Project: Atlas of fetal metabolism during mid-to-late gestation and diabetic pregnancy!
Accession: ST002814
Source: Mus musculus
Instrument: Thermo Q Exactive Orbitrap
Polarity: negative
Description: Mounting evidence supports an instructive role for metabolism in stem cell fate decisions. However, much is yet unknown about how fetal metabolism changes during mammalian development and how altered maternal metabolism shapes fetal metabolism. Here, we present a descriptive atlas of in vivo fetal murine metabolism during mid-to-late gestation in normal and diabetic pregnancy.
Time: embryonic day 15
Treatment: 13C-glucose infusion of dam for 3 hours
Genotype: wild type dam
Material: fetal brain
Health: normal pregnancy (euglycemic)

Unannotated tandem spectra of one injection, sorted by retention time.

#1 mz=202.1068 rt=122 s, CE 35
62.9194 : 2 / 79.9557 : 17 / 80.9634 : 10 / 94.0640 : 4 / 106.9786 : 9 / 114.0903 : 6 / 120.8842 : 2 / 130.0854 : 38 / 140.1060 : 6 / 158.1169 : 36 / 202.1067 : 100

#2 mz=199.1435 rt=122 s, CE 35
58.9923 : 17 / 68.9941 : 22 / 119.0489 : 8 / 128.9951 : 84 / 135.0433 : 30 / 146.9859 : 12 / 181.1328 : 100

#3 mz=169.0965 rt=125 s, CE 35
66.0331 : 1 / 68.0124 : 1 / 71.0122 : 6 / 81.9515 : 1 / 82.0279 : 2 / 84.0434 : 1 / 104.9432 : 1 / 116.9255 : 1 / 125.0952 : 4 / 126.0548 : 1 / 142.1211 : 3 / 169.0965 : 100

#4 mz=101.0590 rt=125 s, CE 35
56.9942 : 54 / 60.9915 : 34 / 73.0279 : 3 / 99.0407 : 3 / 101.0590 : 100

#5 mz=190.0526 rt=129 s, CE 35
84.0437 : 24 / 96.0804 : 6 / 98.0594 : 25 / 112.0385 : 13 / 142.0490 : 67 / 148.0420 : 100 / 190.0523 : 27

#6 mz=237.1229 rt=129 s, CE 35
79.9556 : 4 / 80.9635 : 2 / 88.0386 : 2 / 89.0420 : 2 / 166.0524 : 36 / 193.1327 : 17 / 237.1228 : 100

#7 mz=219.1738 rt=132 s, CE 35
219.0800 : 1 / 219.1008 : 1 / 219.1298 : 1 / 219.1739 : 100 / 219.2559 : 1

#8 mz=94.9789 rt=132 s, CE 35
76.9683 : 100 / 94.9788 : 82

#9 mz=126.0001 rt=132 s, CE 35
56.9789 : 11 / 58.9923 : 100 / 68.9941 : 83 / 83.9896 : 8 / 84.9930 : 7 / 85.0279 : 22

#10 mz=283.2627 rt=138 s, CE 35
283.1313 : 1 / 283.2625 : 100 / 283.3281 : 1

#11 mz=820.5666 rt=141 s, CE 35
78.9573 : 21 / 124.9992 : 48 / 152.9941 : 10 / 163.0148 : 6 / 179.0098 : 8 / 253.2159 : 5 / 255.2315 : 91 / 281.2471 : 100

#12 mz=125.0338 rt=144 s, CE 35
56.9788 : 5 / 62.9507 : 3 / 81.0326 : 3 / 83.9895 : 12 / 88.9888 : 3 / 110.0361 : 3 / 125.0338 : 100

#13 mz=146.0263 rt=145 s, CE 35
55.9621 : 52 / 59.0123 : 66 / 59.0847 : 64 / 85.0279 : 92 / 87.0073 : 100

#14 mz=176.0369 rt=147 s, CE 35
84.0438 : 37 / 98.0230 : 100 / 128.0334 : 53 / 176.0366 : 29

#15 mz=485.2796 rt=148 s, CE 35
53.9185 : 1 / 53.9213 : 5 / 59.9299 : 1 / 60.0582 : 1 / 149.0696 : 1 / 154.1250 : 1 / 218.1792 : 1 / 303.2952 : 1 / 322.9783 : 1 / 348.4325 : 1 / 457.8510 : 1 / 485.2798 : 100

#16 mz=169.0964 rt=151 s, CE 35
52.0464 : 1 / 58.9046 : 1 / 71.0122 : 9 / 82.0282 : 2 / 119.0866 : 2 / 125.0953 : 4 / 130.9863 : 1 / 150.9698 : 2 / 169.0965 : 100

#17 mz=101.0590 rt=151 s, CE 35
56.9942 : 77 / 60.9915 : 38 / 73.0279 : 5 / 99.0412 : 4 / 101.0590 : 100

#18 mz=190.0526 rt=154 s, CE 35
70.0281 : 4 / 84.0439 : 27 / 87.0071 : 5 / 98.0596 : 21 / 100.0388 : 4 / 109.0275 : 6 / 110.0311 : 4 / 112.0388 : 16 / 142.0491 : 66 / 148.0420 : 100 / 190.0527 : 21

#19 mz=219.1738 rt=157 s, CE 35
91.0207 : 1 / 219.1740 : 100

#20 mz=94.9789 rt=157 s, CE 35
76.9683 : 100 / 94.9788 : 83

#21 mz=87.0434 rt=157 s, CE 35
54.1275 : 2 / 73.3753 : 2 / 75.6120 : 2 / 78.8390 : 2 / 87.0434 : 100

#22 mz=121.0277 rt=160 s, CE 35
93.0327 : 4 / 108.0194 : 2 / 121.0277 : 100

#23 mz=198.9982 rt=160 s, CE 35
57.9741 : 4 / 58.9923 : 23 / 68.9941 : 27 / 128.9951 : 100 / 146.9856 : 13 / 181.1330 : 18

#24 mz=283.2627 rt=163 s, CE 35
283.1197 : 1 / 283.1436 : 1 / 283.2626 : 100 / 283.3936 : 1

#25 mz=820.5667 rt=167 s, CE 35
78.9573 : 22 / 124.9991 : 48 / 152.9941 : 7 / 163.0148 : 7 / 179.0096 : 7 / 253.2157 : 4 / 255.2315 : 89 / 281.2471 : 100

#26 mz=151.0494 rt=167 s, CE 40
80.9634 : 100 / 110.0345 : 46 / 122.0357 : 30 / 128.0968 : 13 / 151.0499 : 29

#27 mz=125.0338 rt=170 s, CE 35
56.9786 : 4 / 66.9370 : 4 / 74.9869 : 4 / 81.0327 : 5 / 83.9897 : 9 / 96.9585 : 6 / 125.0338 : 100

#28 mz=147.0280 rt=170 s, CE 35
59.0120 : 27 / 85.0274 : 78 / 87.0070 : 55 / 102.0963 : 29 / 127.9937 : 31 / 147.0276 : 100

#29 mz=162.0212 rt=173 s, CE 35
84.0437 : 100 / 96.9645 : 17 / 118.0385 : 12 / 162.0191 : 10

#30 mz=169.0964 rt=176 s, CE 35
50.9357 : 2 / 71.0121 : 7 / 96.9581 : 3 / 125.0953 : 5 / 140.0695 : 4 / 150.9873 : 5 / 169.0964 : 100
